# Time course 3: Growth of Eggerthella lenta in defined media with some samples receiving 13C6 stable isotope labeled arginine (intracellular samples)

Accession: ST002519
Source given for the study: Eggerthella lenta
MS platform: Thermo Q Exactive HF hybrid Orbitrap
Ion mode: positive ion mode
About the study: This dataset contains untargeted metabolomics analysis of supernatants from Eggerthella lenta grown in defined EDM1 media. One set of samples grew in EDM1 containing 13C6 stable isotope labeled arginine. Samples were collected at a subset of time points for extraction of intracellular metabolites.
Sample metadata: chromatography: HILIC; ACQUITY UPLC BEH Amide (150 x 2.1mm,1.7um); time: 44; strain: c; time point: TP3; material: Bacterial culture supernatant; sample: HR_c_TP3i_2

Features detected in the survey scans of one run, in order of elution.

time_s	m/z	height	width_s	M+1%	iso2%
139	338.3419	6.4e4	59	-	-
139	99.9691	5.5e4	5	-	-
139	332.3160	6.8e5	5	20	-
139	430.3890	2.5e5	4	24	-
139	74.0940	1.8e5	5	-	-
139	99.0136	7.2e4	6	-	-
139	196.1177	6.2e4	6	-	-
141	159.0267	5.8e4	41	-	-
141	208.1698	5.4e4	193	-	-
141	228.1599	5.3e4	5	-	-
141	181.1334	5.1e4	22	-	-
141	330.8946	5.1e4	5	-	-
141	353.9108	3.2e5	5	-	-
141	312.8842	2.2e5	5	-	-
141	313.3213	2.0e5	4	-	-
141	113.0346	1.1e5	5	-	-
141	358.3678	8.9e4	3	-	-
141	215.1042	8.8e4	7	-	-
141	196.1542	8.6e4	39	-	-
141	196.2058	7.9e4	9	-	-
141	181.1700	4.4e4	31	-	-
142	214.1120	2.4e5	4	-	-
142	209.9459	6.5e4	99	-	-
142	99.0998	3.9e4	5	-	-
143	74.0984	3.2e5	4	-	-
143	394.3525	4.4e4	13	-	-
143	316.2120	2.2e5	5	-	-
143	182.1904	2.0e5	14	-	-
143	139.9988	1.2e5	33	-	-
143	144.9889	1.1e5	48	-	-
143	215.1042	1.0e5	22	-	-
143	198.1957	9.3e4	17	-	-
143	99.9692	6.8e4	4	-	-
143	100.0393	4.4e4	12	-	-
143	176.1437	4.3e4	11	-	-
143	100.0774	4.2e4	7	-	-
144	61.0398	3.1e5	82	-	-
144	190.0895	1.2e5	12	-	-
144	196.9434	4.0e4	5	-	-
144	198.1767	2.8e5	3	-	-
144	141.9535	2.2e5	17	-	-
144	214.0566	9.0e4	6	-	-
144	233.1217	5.2e4	27	-	-
144	215.0351	4.9e4	27	-	-
144	128.9631	4.5e4	26	-	-
144	153.1387	4.2e4	14	-	-
144	197.9799	4.2e4	12	-	-
144	197.1658	4.1e4	35	-	-
145	214.1453	3.0e5	11	10	-
145	196.2215	7.9e4	15	-	-
145	244.8669	6.5e4	69	-	-
145	141.9696	5.6e4	20	-	-
145	204.1051	1.5e5	15	-	-
145	155.1544	9.8e4	10	-	-
145	182.9694	7.3e4	8	-	-
145	214.1260	7.1e4	9	-	-
145	213.2078	6.2e4	14	-	-
145	187.9813	6.0e4	8	-	-
145	190.1230	4.7e4	18	-	-
145	200.0742	4.7e4	22	-	-
146	196.1521	7.7e4	8	-	-
146	99.0136	6.3e4	8	-	-
146	109.0224	4.3e4	11	-	-
147	214.0671	1.9e5	5	-	-
147	270.3159	1.3e5	5	-	-
147	87.0999	7.4e4	73	-	-
147	196.2186	7.0e4	13	-	-
147	112.0757	6.7e4	11	-	-
147	99.0554	5.7e4	15	-	-
147	214.9774	5.6e4	5	-	-
147	228.0081	4.9e4	17	-	-
147	213.1970	4.7e4	8	-	-
147	193.1055	4.2e4	2	-	-
148	272.2949	5.3e5	5	18	-
148	198.1767	2.5e5	3	-	-
149	214.0350	2.1e5	4	-	-
150	285.2902	3.3e5	5	20	-
150	141.9523	2.6e5	20	-	-
150	184.2062	1.2e5	4	-	-
150	144.9756	1.1e5	19	-	-
150	379.2488	6.7e4	7	-	-
150	237.2324	5.6e4	41	-	-
150	399.2466	4.9e4	7	-	-
150	146.9736	4.3e4	5	-	-
150	316.3212	4.2e5	4	24	-
150	271.2745	2.7e5	12	-	-
150	99.9692	6.8e4	8	-	-
150	214.1285	5.1e4	3	-	-
151	198.1768	3.0e5	11	-	-
151	99.0917	4.3e4	19	-	-
151	355.8766	5.8e4	17	-	-
152	72.9372	6.6e5	17	-	-
152	74.0848	7.8e4	38	-	-
152	246.2427	7.2e4	15	-	-
152	302.2693	6.0e4	16	-	-
152	153.1024	5.9e4	83	-	-
152	234.1152	5.6e4	98	-	-
152	272.2781	5.5e4	11	-	-
152	187.9813	5.0e4	3	-	-
152	183.9621	4.3e4	5	-	-
152	178.0356	4.2e4	9	-	-
153	214.1496	2.3e5	8	-	-
153	214.1121	2.0e5	9	-	-
153	141.9910	6.1e4	5	-	-
153	74.1087	5.9e4	6	-	-
153	444.3687	5.0e4	6	-	-
153	214.2042	4.2e4	7	-	-
153	159.0267	4.1e4	19	-	-
153	494.8121	4.0e4	10	-	-
153	61.0398	3.4e5	9	-	-
154	221.9936	4.1e4	5	-	-
154	196.1834	9.4e4	40	-	-
154	214.0600	9.0e4	4	-	-
154	228.2683	6.6e4	9	-	-
154	100.0393	4.9e4	35	-	-
155	385.3791	1.3e5	5	-	-
155	421.2598	4.9e4	6	-	-
155	156.1497	4.3e4	9	-	-
157	213.2132	1.2e5	15	-	-
157	215.1045	1.1e5	27	-	-
157	336.3111	4.0e4	3	-	-
157	301.2851	4.9e5	16	18	-
157	245.2668	3.5e5	4	-	-
157	74.0989	1.8e5	5	-	-
157	141.9668	1.7e5	7	-	-
157	212.1184	1.3e5	5	-	-
157	197.1675	1.0e5	25	-	-
157	174.1278	1.0e5	5	-	-
157	273.2981	8.0e4	5	-	-
157	99.9691	5.4e4	8	-	-
157	309.8952	4.8e4	6	-	-
157	132.0990	4.1e4	6	-	-
157	183.0917	4.0e4	4	-	-
158	183.9848	1.1e5	8	-	-
158	196.1560	9.8e4	2	-	-
158	141.9900	8.0e4	6	-	-
158	78.0423	5.2e4	39	-	-
158	146.9873	4.9e4	14	-	-
158	117.0740	4.8e4	24	-	-
158	141.1024	4.4e4	17	-	-
158	215.1507	4.2e4	15	-	-
158	74.0854	3.9e4	6	-	-
158	147.9775	4.6e4	41	-	-
159	182.9947	1.9e5	20	-	-
159	196.2192	7.9e4	11	-	-
159	170.1289	4.9e4	60	-	-
159	177.9802	4.3e4	13	-	-
160	198.1958	9.1e4	23	-	-
160	197.1688	7.7e4	13	-	-
160	141.9275	7.6e4	31	-	-
160	217.0979	7.3e4	7	-	-
160	348.3108	5.5e4	4	-	-
160	152.1071	5.4e4	7	-	-
160	449.8144	5.1e4	6	-	-
160	214.2106	4.4e4	10	-	-
160	343.2117	3.9e4	7	-	-
160	116.1435	1.0e5	30	-	-
160	144.9756	8.7e4	25	-	-
160	116.9746	8.4e4	6	-	-
160	416.3371	7.8e4	6	-	-
160	327.3370	5.6e4	4	-	-
160	219.0481	5.1e4	15	-	-
160	288.2174	4.3e4	8	-	-
160	308.0952	4.0e4	5	-	-
161	184.9895	8.3e4	5	-	-
161	438.8348	2.1e5	6	-	-
161	292.9044	1.2e5	6	-	-
161	178.9749	1.2e5	5	-	-
161	199.9960	6.2e4	5	-	-
161	294.9047	5.2e4	5	-	-
161	423.2753	4.6e4	7	-	-
161	410.8396	4.3e4	4	-	-
161	274.1225	4.3e4	4	-	-
161	436.8391	4.3e4	5	-	-
161	100.0773	3.9e4	11	-	-
162	440.8352	7.1e4	5	-	-
162	158.9691	6.7e4	6	-	-
162	196.1880	6.5e4	30	-	-
162	183.0011	6.1e4	7	-	-
162	84.0445	4.6e4	16	-	-
162	538.7599	4.6e4	5	-	-
162	155.1545	4.1e4	2	-	-
163	200.2371	1.9e5	8	-	-
163	182.9755	1.6e5	11	-	-
163	333.9309	1.3e5	5	-	-
163	335.9312	8.3e4	4	-	-
163	157.1701	7.2e4	10	-	-
163	182.9702	6.7e4	10	-	-
163	194.9804	5.5e4	5	-	-
163	155.9856	5.0e4	4	-	-
163	80.0495	4.2e4	9	-	-
163	357.3476	2.7e5	6	27	-
164	214.0530	5.5e4	12	-	-
164	136.0758	4.6e4	58	-	-
164	306.9019	5.8e4	44	-	-
165	182.1905	2.2e5	11	-	-
165	214.0568	9.2e4	2	-	-
165	217.0977	5.0e4	4	-	-
165	213.9749	4.4e4	22	-	-
166	196.2218	6.5e4	3	-	-
166	140.9665	5.0e4	4	-	-
167	99.0138	7.5e4	19	-	-
167	163.1231	5.3e4	14	-	-
167	215.1087	4.3e4	5	-	-
167	198.1769	3.0e5	23	-	-
167	214.1502	2.2e5	5	-	-
167	196.1192	7.3e4	25	-	-
167	74.0852	6.3e4	10	-	-
167	141.9287	5.5e4	3	-	-
167	99.9690	5.2e4	5	-	-
167	183.0329	4.7e4	4	-	-
167	337.1213	4.3e4	28	-	-
168	214.0670	1.5e5	9	-	-
168	438.3792	3.9e4	5	-	-
169	214.1089	3.2e5	6	-	-
169	176.0740	1.7e5	14	-	-
169	214.1232	7.5e4	17	-	-
169	431.8239	4.9e4	25	-	-
169	159.1493	3.9e4	9	-	-
170	299.3060	4.9e5	5	20	-
170	146.1177	6.9e4	5	-	-
170	61.0399	4.0e5	18	-	-
170	100.9321	2.3e5	17	-	-
170	182.9950	1.9e5	18	-	-
170	166.0978	1.3e5	187	-	-
170	196.2189	5.8e4	4	-	-
170	99.9692	5.3e4	5	-	-
170	119.0714	4.5e4	16	-	-
170	248.8631	4.1e4	6	-	-
171	230.2477	6.6e4	23	-	-
171	214.1297	5.2e4	16	-	-
171	258.8859	4.7e4	31	-	-
171	110.0602	4.3e4	5	-	-
171	214.9773	7.4e4	12	-	-
171	394.3525	4.2e4	10	-	-
171	118.0687	3.9e4	5	-	-
173	99.0137	7.3e4	5	-	-
173	177.9799	4.4e4	30	-	-
173	141.9522	2.0e5	18	-	-
173	182.9932	1.8e5	38	-	-
173	103.0867	1.7e5	91	-	-
173	214.0356	1.7e5	2	-	-
173	182.9757	1.7e5	26	-	-
173	218.2120	1.4e5	10	-	-
173	214.1190	1.1e5	23	-	-
173	136.1123	9.6e4	6	-	-
173	196.2211	7.6e4	4	-	-
173	87.0041	5.8e4	22	-	-
173	130.0652	4.3e4	11	-	-
173	114.9352	4.1e4	5	-	-
174	183.9849	1.0e5	7	-	-
174	196.1519	6.5e4	8	-	-
174	140.9667	5.5e4	8	-	-
174	98.0136	4.3e4	11	-	-
174	214.0602	9.5e4	10	-	-
174	366.7982	5.0e4	31	-	-
174	99.9688	4.9e4	4	-	-
174	432.8229	4.4e4	15	-	-
175	109.0225	3.9e4	11	-	-
176	246.2428	5.1e4	4	-	-
176	90.5070	4.6e4	7	-	-
177	77.0390	6.1e5	56	-	-
177	214.0312	2.9e5	8	-	-
177	172.1528	7.5e4	19	-	-
177	214.0567	5.8e4	4	-	-
177	100.0777	4.8e4	7	-	-
177	161.9734	4.3e4	46	-	-
177	196.1615	2.6e5	59	-	-
177	214.1496	2.3e5	3	18	-
177	215.1048	1.1e5	29	-	-
177	198.1961	9.4e4	13	-	-
177	74.1086	6.4e4	7	-	-
177	180.1382	5.2e4	10	-	-
177	130.0500	4.5e4	35	-	-
177	110.0602	4.4e4	55	-	-
177	218.0911	4.4e4	12	-	-
177	111.0554	4.3e4	14	-	-
177	221.9939	4.2e4	14	-	-
177	363.7896	3.9e4	3	-	-
178	196.1799	2.2e5	48	-	-
178	196.1558	9.1e4	8	-	-
178	197.1681	9.0e4	16	-	-
178	183.0013	6.0e4	45	-	-
178	99.0135	5.8e4	5	-	-
178	449.8143	4.9e4	10	-	-
178	99.0917	4.6e4	13	-	-
178	228.0082	4.2e4	26	-	-
178	206.0668	4.0e4	12	-	-
178	176.1438	3.9e4	30	-	-
179	96.9609	1.0e5	2	-	-
179	226.0124	9.2e4	11	-	-
179	538.7232	8.8e4	57	-	-
179	197.1681	8.5e4	14	-	-
179	227.2196	4.2e4	4	-	-
180	92.0370	5.7e5	32	5	-
180	197.9799	4.0e4	4	-	-
181	144.9755	7.7e4	9	-	-
181	196.2199	7.6e4	20	-	-
181	145.0973	6.1e4	17	-	-
181	434.8216	4.5e4	11	-	-
181	178.0354	4.5e4	14	-	-
181	117.0741	4.0e4	13	-	-
181	115.1231	1.9e5	34	-	-
181	99.0137	6.1e4	7	-	-
181	407.8236	4.8e4	20	-	-
181	318.2640	4.0e4	6	-	-
182	146.1177	6.9e4	6	-	-
183	214.1274	6.0e4	25	-	-
184	83.0604	1.6e5	17	-	-
184	404.8164	5.2e4	74	-	-
184	599.3903	4.6e4	7	-	-
184	371.3158	4.1e4	17	-	-
184	196.1834	7.8e4	12	-	-
185	214.0671	2.2e5	4	-	-
185	300.1992	1.4e5	7	-	-
185	196.1870	6.1e4	10	-	-
185	196.1502	5.1e4	6	-	-
186	213.2074	1.2e5	17	-	-
186	196.1176	6.5e4	8	-	-
186	182.9714	5.9e4	17	-	-
186	99.9693	4.7e4	17	-	-
186	272.1860	5.4e4	6	-	-
186	140.9667	5.2e4	4	-	-
186	119.0816	5.1e4	54	-	-
186	309.8954	4.5e4	16	-	-
186	438.3792	4.5e4	27	-	-
186	464.7230	4.4e4	24	-	-
186	313.9291	4.3e4	23	-	-
186	100.0776	4.3e4	3	-	-
187	99.0137	6.7e4	10	-	-
187	179.0642	4.5e4	76	-	-
188	188.1288	4.2e4	9	-	-
190	118.1228	1.6e5	10	-	-
190	215.1048	1.0e5	23	-	-
190	240.2330	9.6e4	5	-	-
190	228.2323	6.7e4	5	-	-
190	230.2475	4.9e4	7	-	-
190	404.3007	4.4e4	8	-	-
190	198.1769	2.8e5	15	-	-
190	192.1599	9.3e4	8	-	-
190	219.0482	6.1e4	43	-	-
190	435.8196	5.8e4	11	-	-
190	302.2694	5.5e4	17	-	-
191	214.1226	8.1e4	8	-	-
191	214.0514	6.0e4	6	-	-
191	198.1600	4.4e4	11	-	-
192	60.0446	5.4e5	35	-	-
192	176.0740	1.2e5	22	-	-
192	96.9611	1.2e5	15	-	-
192	460.2697	5.0e4	24	-	-
192	80.0496	4.7e4	62	-	-
192	331.9167	4.0e4	22	-	-
192	371.3159	4.0e4	28	-	-
192	115.9642	1.1e5	34	-	-
192	197.1680	7.9e4	8	-	-
192	144.9890	7.8e4	7	-	-
192	223.0543	5.4e4	23	-	-
192	212.1649	4.9e4	20	-	-
192	91.0503	4.5e4	49	-	-
192	394.3527	4.2e4	14	-	-
192	268.1396	4.2e4	9	-	-
192	304.2845	3.9e4	4	-	-
193	187.1440	1.9e5	5	-	-
193	182.9757	1.8e5	14	-	-
193	144.9754	7.5e4	14	-	-
194	196.1192	7.3e4	24	-	-
194	160.1333	2.3e5	6	-	-
194	208.1541	1.0e5	22	-	-
194	74.0848	6.1e4	51	-	-
194	355.8766	5.6e4	26	-	-
194	431.8241	4.8e4	21	-	-
195	214.0328	2.8e5	10	-	-
195	226.2168	1.9e5	329	-	-
195	141.9280	6.8e4	31	-	-
195	201.9762	5.4e4	16	-	-
195	214.0705	2.7e5	4	-	-
195	214.1122	1.8e5	8	-	-
195	214.0605	1.3e5	4	-	-
195	140.9667	6.0e4	9	-	-
195	214.1394	5.6e4	2	-	-
195	141.9472	5.6e4	22	-	-
195	449.8145	4.8e4	19	-	-
195	184.5398	4.4e4	7	-	-
195	159.0267	4.2e4	41	-	-
196	74.1087	4.8e4	9	-	-
198	99.0136	6.0e4	7	-	-
198	130.0501	4.1e4	7	-	-
198	214.9774	7.1e4	7	-	-
198	140.1265	4.5e4	46	-	-
199	220.1182	2.2e5	5	-	-
199	96.9611	1.1e5	17	-	-
199	130.0653	9.5e4	8	-	-
199	198.1958	8.8e4	29	-	-
199	183.9849	8.2e4	7	-	-
199	99.9692	5.0e4	9	-	-
199	215.0351	3.9e4	9	-	-
200	245.0963	1.3e5	9	-	-
200	359.2365	9.2e4	23	-	-
200	144.9889	8.1e4	39	-	-
200	197.1686	7.9e4	5	-	-
